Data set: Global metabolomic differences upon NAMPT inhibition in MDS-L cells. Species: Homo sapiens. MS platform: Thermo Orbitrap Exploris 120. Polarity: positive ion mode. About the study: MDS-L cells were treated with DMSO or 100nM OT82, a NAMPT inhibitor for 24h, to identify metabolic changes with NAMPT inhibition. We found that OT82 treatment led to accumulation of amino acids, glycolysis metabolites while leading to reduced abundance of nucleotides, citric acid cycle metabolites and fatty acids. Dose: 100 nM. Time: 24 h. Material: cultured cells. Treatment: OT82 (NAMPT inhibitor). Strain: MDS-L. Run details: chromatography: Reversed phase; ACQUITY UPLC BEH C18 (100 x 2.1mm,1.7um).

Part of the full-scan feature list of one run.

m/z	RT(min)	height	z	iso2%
383.101	2.58	3.2e4	-	-
770.851	2.58	1.0e5	-	-
693.476	2.58	5.7e4	1	-
311.219	2.58	3.0e4	-	-
688.521	2.59	7.4e4	1	-
99.055	2.60	2.9e5	-	-
83.061	2.60	2.2e5	-	-
644.495	2.60	1.7e5	1	9
649.450	2.60	1.0e5	1	-
123.079	2.60	8.4e4	-	-
378.321	2.60	3.3e4	-	-
502.293	2.60	3.2e4	1	-
408.230	2.60	2.8e4	-	-
600.469	2.61	2.2e5	1	7
628.500	2.61	3.2e4	-	-
605.424	2.61	1.9e5	1	6
710.395	2.61	1.2e5	1	-
931.238	2.61	5.5e4	1	-
696.343	2.61	3.5e4	1	-
727.275	2.61	3.9e5	1	9
561.398	2.61	3.7e5	1	6
700.314	2.61	3.5e5	1	8
795.263	2.61	1.3e5	1	-
675.262	2.61	8.8e4	1	-
863.250	2.61	7.8e4	1	-
974.959	2.61	6.2e4	-	-
584.474	2.61	6.0e4	1	-
202.135	2.61	5.3e4	-	-
680.348	2.61	2.9e4	-	-
556.442	2.62	4.7e5	1	6
540.447	2.62	1.2e5	1	-
496.421	2.63	2.9e5	1	-
452.395	2.64	3.5e5	1	4
548.301	2.64	1.8e5	1	-
531.274	2.64	1.3e5	1	-
407.337	2.64	3.0e4	-	-
569.230	2.65	1.2e5	1	-
604.364	2.65	5.5e4	1	-
855.207	2.65	4.3e4	1	-
574.317	2.65	3.6e4	1	-
151.096	2.65	2.7e4	-	-
380.337	2.65	4.2e5	1	3
83.061	2.65	3.9e5	-	-
363.311	2.65	1.2e5	1	-
98.071	2.65	1.0e5	-	-
107.061	2.65	6.7e4	-	-
176.106	2.65	6.6e4	-	-
96.068	2.65	5.7e4	-	-
174.090	2.65	3.9e4	-	-
195.123	2.65	3.3e4	-	-
135.003	2.65	3.2e4	-	-
167.093	2.65	2.8e4	-	-
427.246	2.66	1.6e5	1	-
450.322	2.66	1.2e5	1	-
319.284	2.66	3.8e4	1	-
336.311	2.66	1.2e5	1	-
857.206	2.67	2.8e4	-	-
494.842	2.67	2.5e4	-	-
87.092	2.69	4.2e5	-	-
128.118	2.69	3.3e5	-	-
126.103	2.69	1.9e5	-	-
140.082	2.69	1.9e5	-	-
123.079	2.69	1.7e5	-	-
101.071	2.69	1.6e5	-	-
111.092	2.69	1.6e5	-	-
97.076	2.69	1.4e5	-	-
110.071	2.69	1.2e5	-	-
112.087	2.69	1.2e5	-	-
113.107	2.69	1.1e5	-	-
153.113	2.69	9.3e4	-	-
95.061	2.69	6.3e4	-	-
70.065	2.69	6.0e4	-	-
122.071	2.69	5.5e4	-	-
125.071	2.69	5.1e4	-	-
155.129	2.69	5.0e4	-	-
108.068	2.69	5.0e4	-	-
169.145	2.69	4.8e4	-	-
167.129	2.69	4.8e4	-	-
136.087	2.69	4.8e4	-	-
138.103	2.69	4.6e4	-	-
101.108	2.69	4.6e4	-	-
101.035	2.69	4.4e4	-	-
152.118	2.69	3.7e4	-	-
149.082	2.69	3.6e4	-	-
109.076	2.69	3.2e4	-	-
151.098	2.69	3.2e4	-	-
194.140	2.69	2.5e4	-	-
429.261	2.69	5.9e4	1	-
450.815	2.69	3.8e4	2	-
472.828	2.69	3.1e4	2	-
431.280	2.70	3.2e4	2	-
428.802	2.70	2.7e4	2	-
153.113	2.71	5.2e4	-	-
167.129	2.71	4.4e4	-	-
906.826	2.72	4.9e4	-	-
297.240	2.72	2.2e5	1	-
702.537	2.72	6.1e4	-	-
746.563	2.72	2.9e4	1	-
111.020	2.73	1.6e5	-	-
376.319	2.73	5.6e4	-	-
707.492	2.73	5.3e4	1	-
110.522	2.73	3.3e4	-	-
664.470	2.73	2.8e4	-	-
427.246	2.74	8.6e4	1	-
450.322	2.74	6.4e4	1	-
635.880	2.74	2.6e4	-	-
703.541	2.74	2.6e4	-	-
390.401	2.74	4.0e4	-	-
658.511	2.75	1.3e5	1	9
663.466	2.75	8.6e4	-	-
614.484	2.75	2.2e5	1	8
619.440	2.76	1.5e5	1	7
642.516	2.76	2.5e4	-	-
338.342	2.76	3.4e5	1	3
99.055	2.76	3.1e5	-	-
83.061	2.76	3.1e5	-	-
87.092	2.76	1.9e5	-	-
374.303	2.76	6.7e4	1	-
95.061	2.76	4.2e4	-	-
598.489	2.76	3.9e4	-	-
570.458	2.77	3.7e5	-	-
828.810	2.77	2.7e4	-	-
576.332	2.77	1.2e5	1	-
553.257	2.77	8.7e4	1	-
575.413	2.78	2.9e5	1	7
531.387	2.78	4.0e5	1	6
571.461	2.78	1.1e5	1	-
123.964	2.78	9.6e4	-	-
110.522	2.78	4.5e4	-	-
466.410	2.79	3.5e5	1	3
510.437	2.79	2.1e5	1	-
554.463	2.79	7.3e4	1	-
194.118	2.79	3.0e4	-	-
378.330	2.79	2.8e4	-	-
103.956	2.79	8.0e4	-	-
105.954	2.79	4.7e4	-	-
703.867	2.79	2.8e4	-	-
448.364	2.79	3.7e4	-	-
140.068	2.80	6.2e4	-	-
110.522	2.80	3.8e4	-	-
195.123	2.80	3.6e4	-	-
379.361	2.80	2.1e5	1	-
83.061	2.80	2.0e5	-	-
99.055	2.80	1.9e5	-	-
111.092	2.80	7.9e4	-	-
425.288	2.80	6.9e4	1	-
70.065	2.80	2.8e4	-	-
356.285	2.81	2.6e5	-	-
311.256	2.81	2.4e5	1	-
377.326	2.81	1.2e5	-	-
401.315	2.81	4.5e4	-	-
151.096	2.81	4.4e4	-	-
424.391	2.81	3.0e4	-	-
582.208	2.83	2.4e5	1	22
350.327	2.83	2.4e5	1	-
554.176	2.83	1.2e5	1	20
575.106	2.83	9.6e4	1	27
333.300	2.83	5.4e4	1	-
357.289	2.83	3.7e4	-	-
161.082	2.83	3.6e4	-	-
299.110	2.83	3.4e4	-	-
107.061	2.83	3.2e4	-	-
113.071	2.84	4.3e5	1	-
81.053	2.84	9.0e4	-	-
371.101	2.84	4.4e4	-	-
478.411	2.84	2.5e4	-	-
429.261	2.84	4.6e4	1	-
123.079	2.84	9.7e4	-	-
450.379	2.84	3.1e4	-	-
83.061	2.85	3.8e5	-	-
99.055	2.85	3.6e5	-	-
87.092	2.85	1.8e5	-	-
128.118	2.85	1.4e5	-	-
163.098	2.85	1.0e5	-	-
126.103	2.85	8.5e4	-	-
110.071	2.85	7.3e4	-	-
111.092	2.85	6.8e4	-	-
97.076	2.85	6.1e4	-	-
112.087	2.85	5.6e4	-	-
98.071	2.85	5.2e4	-	-
95.061	2.85	4.6e4	-	-
96.068	2.85	4.1e4	-	-
122.071	2.85	3.6e4	-	-
138.103	2.85	3.1e4	-	-
148.087	2.85	2.6e4	-	-
131.082	2.85	2.5e4	-	-
488.447	2.87	7.4e4	-	-
502.293	2.87	3.8e4	1	-
465.371	2.88	6.2e4	1	-
489.450	2.88	2.9e4	-	-
99.056	2.89	1.7e5	-	-
111.092	2.89	4.1e4	-	-
97.076	2.89	3.5e4	-	-
83.061	2.89	1.1e5	-	-
110.522	2.90	6.1e4	-	-
103.956	2.91	8.7e4	-	-
672.526	2.91	2.8e4	-	-
633.455	2.92	3.4e4	1	-
113.071	2.93	4.7e5	-	-
83.061	2.93	2.7e5	-	-
123.079	2.93	1.4e5	-	-
111.092	2.93	7.0e4	-	-
95.061	2.93	6.0e4	-	-
179.093	2.93	4.0e4	-	-
125.090	2.93	3.9e4	-	-
176.106	2.93	2.5e4	-	-
584.474	2.93	9.5e4	1	-
589.429	2.93	7.8e4	1	-
628.500	2.94	4.9e4	-	-
85.076	2.95	3.9e5	-	-
99.055	2.95	2.6e5	-	-
83.061	2.95	2.3e5	-	-
545.403	2.95	9.8e4	1	-
111.092	2.95	7.7e4	-	-
97.076	2.95	7.4e4	-	-
113.108	2.95	6.8e4	-	-
95.061	2.95	3.6e4	-	-
167.129	2.95	3.4e4	-	-
155.129	2.95	3.0e4	-	-
169.145	2.95	2.9e4	-	-
122.071	2.95	2.9e4	-	-
540.447	2.95	1.6e5	1	6
682.400	2.96	3.7e4	1	-
659.324	2.96	2.7e4	1	-
501.377	2.97	2.1e5	1	7
524.452	2.97	5.3e4	-	-
457.350	2.97	4.1e5	1	5
480.426	2.97	7.0e4	1	-
256.264	2.97	2.8e4	-	-
496.421	2.98	1.6e5	-	-
452.395	2.98	1.5e5	1	-
110.522	2.98	5.2e4	-	-
413.324	2.98	3.4e5	1	-
436.400	2.98	2.1e5	1	-
408.368	2.98	1.8e5	1	-
391.342	2.98	3.2e4	-	-
497.425	3.00	5.0e4	-	-
369.298	3.00	4.4e5	1	3
392.374	3.00	3.6e5	1	3
325.271	3.00	1.1e5	1	-
364.342	3.00	8.5e4	1	-
103.956	3.01	8.6e4	-	-
99.055	3.02	3.7e5	1	-
123.079	3.02	1.1e5	-	-
111.092	3.02	7.7e4	-	-
95.061	3.02	6.1e4	-	-
122.071	3.02	5.9e4	-	-
136.087	3.02	3.9e4	-	-
149.082	3.02	3.5e4	-	-
101.035	3.02	2.9e4	-	-
85.076	3.03	4.2e5	-	-
113.071	3.03	3.8e5	-	-
83.061	3.03	3.3e5	-	-
87.092	3.03	1.9e5	-	-
97.076	3.03	8.1e4	-	-
163.098	3.03	1.4e5	-	-
89.507	3.03	1.1e5	-	-
140.082	3.03	1.0e5	-	-
167.129	3.03	6.0e4	-	-
179.093	3.03	5.1e4	-	-
155.129	3.03	5.0e4	-	-
169.145	3.03	3.6e4	-	-
161.082	3.03	3.5e4	-	-
148.087	3.03	3.0e4	-	-
202.109	3.03	2.8e4	-	-
114.103	3.03	2.6e4	-	-
700.314	3.04	6.3e4	1	-
659.288	3.05	7.0e4	1	-
682.364	3.05	5.2e4	1	-
99.055	3.06	2.0e5	-	-
110.522	3.07	4.0e4	-	-
85.076	3.08	4.3e5	-	-
99.055	3.08	3.9e5	-	-
83.061	3.08	3.4e5	-	-
87.092	3.08	2.2e5	-	-
107.061	3.08	6.8e4	-	-
110.071	3.08	5.9e4	-	-
98.071	3.08	5.5e4	-	-
408.309	3.08	5.5e4	1	-
96.068	3.08	4.2e4	-	-
140.118	3.08	3.3e4	-	-
138.103	3.08	3.0e4	-	-
125.107	3.08	2.7e4	-	-
376.319	3.08	3.5e4	1	-
431.385	3.09	3.0e4	-	-
643.513	3.10	4.0e4	-	-
766.574	3.10	2.9e4	1	-
99.055	3.11	2.9e5	-	-
83.061	3.11	2.4e5	-	-
128.118	3.11	1.8e5	1	-
126.103	3.11	1.2e5	-	-
111.092	3.11	7.8e4	-	-
112.087	3.11	7.5e4	-	-
97.076	3.11	7.1e4	-	-
153.113	3.11	7.0e4	-	-
167.129	3.11	5.1e4	-	-
169.145	3.11	4.1e4	-	-
155.129	3.11	4.0e4	-	-
181.145	3.11	3.1e4	-	-
152.118	3.11	2.5e4	-	-
151.098	3.11	2.5e4	-	-
110.522	3.12	3.6e4	-	-
103.956	3.14	8.4e4	-	-
163.098	3.15	6.9e4	-	-
110.522	3.16	3.7e4	-	-
85.076	3.17	5.0e5	-	-
99.055	3.17	4.2e5	-	-
83.061	3.17	3.5e5	-	-
87.092	3.17	2.8e5	-	-
128.118	3.17	2.1e5	-	-
126.103	3.17	1.4e5	-	-
123.079	3.17	1.3e5	-	-
111.092	3.17	1.2e5	-	-
140.082	3.17	1.1e5	-	-
112.087	3.17	8.9e4	-	-
97.076	3.17	8.8e4	-	-
110.071	3.17	6.8e4	-	-
153.113	3.17	6.5e4	-	-
98.072	3.17	6.1e4	-	-
95.061	3.17	5.8e4	-	-
138.103	3.17	5.3e4	-	-
96.068	3.17	4.8e4	-	-
122.071	3.17	3.9e4	-	-
125.107	3.17	3.7e4	-	-
114.103	3.17	3.7e4	-	-
169.145	3.17	3.5e4	-	-
136.087	3.17	3.1e4	-	-
140.118	3.17	3.0e4	-	-
101.035	3.17	2.6e4	-	-
80.037	3.17	2.7e5	-	-
103.956	3.18	8.2e4	-	-
110.522	3.20	3.1e4	-	-
103.956	3.21	7.5e4	-	-
163.098	3.23	1.1e5	-	-
98.072	3.23	5.5e4	-	-
179.093	3.23	4.6e4	-	-
122.071	3.23	3.9e4	-	-
176.106	3.23	3.1e4	-	-
161.082	3.23	2.8e4	-	-
113.071	3.24	3.5e5	-	-
99.055	3.24	2.9e5	1	-
83.061	3.24	2.8e5	-	-
140.082	3.24	9.2e4	-	-
126.103	3.24	8.0e4	-	-
111.092	3.24	7.3e4	-	-
97.076	3.24	7.1e4	-	-
113.107	3.24	6.3e4	-	-
112.087	3.24	5.7e4	-	-
95.061	3.24	4.6e4	-	-
107.061	3.24	3.9e4	-	-
136.087	3.24	2.8e4	-	-
70.065	3.24	2.7e4	-	-
111.020	3.24	9.6e4	-	-
642.516	3.24	2.5e4	-	-
628.195	3.26	8.0e4	1	32
649.125	3.26	5.8e4	1	35
598.489	3.26	3.3e4	1	-
603.445	3.26	2.5e4	-	-
633.151	3.26	3.6e5	1	37
99.055	3.26	2.2e5	-	-
656.227	3.26	1.8e5	1	35
110.522	3.27	3.7e4	-	-
559.418	3.28	3.0e4	-	-
554.463	3.28	3.3e4	-	-
128.118	3.30	2.4e5	-	-
123.079	3.30	1.4e5	-	-
126.103	3.30	1.4e5	-	-
112.087	3.30	8.8e4	-	-
153.113	3.30	6.3e4	-	-
114.103	3.30	3.8e4	-	-
138.103	3.30	3.6e4	-	-
109.076	3.30	2.7e4	-	-
107.061	3.30	7.4e4	-	-
515.392	3.30	4.8e4	1	-
167.129	3.30	4.1e4	-	-
125.090	3.30	3.8e4	-	-
151.098	3.30	3.1e4	-	-
103.956	3.32	7.5e4	-	-
471.366	3.32	6.2e4	1	-
111.020	3.33	1.1e5	-	-
113.107	3.33	8.9e4	-	-
155.129	3.33	4.0e4	-	-
83.061	3.33	4.9e5	-	-
87.092	3.33	3.2e5	-	-
163.098	3.33	1.3e5	-	-
111.092	3.33	1.3e5	-	-
97.076	3.33	1.3e5	-	-
95.061	3.33	8.6e4	-	-
149.082	3.33	5.2e4	-	-
179.093	3.33	4.9e4	-	-
70.065	3.33	4.4e4	-	-
161.082	3.33	3.8e4	-	-
176.106	3.33	3.8e4	-	-
202.109	3.33	2.7e4	-	-
427.340	3.33	5.0e4	1	-
675.424	3.34	4.7e4	1	-
698.500	3.34	1.1e5	1	12
99.055	3.35	4.1e5	-	-
82.053	3.35	3.4e4	-	-
383.313	3.35	4.5e4	1	-
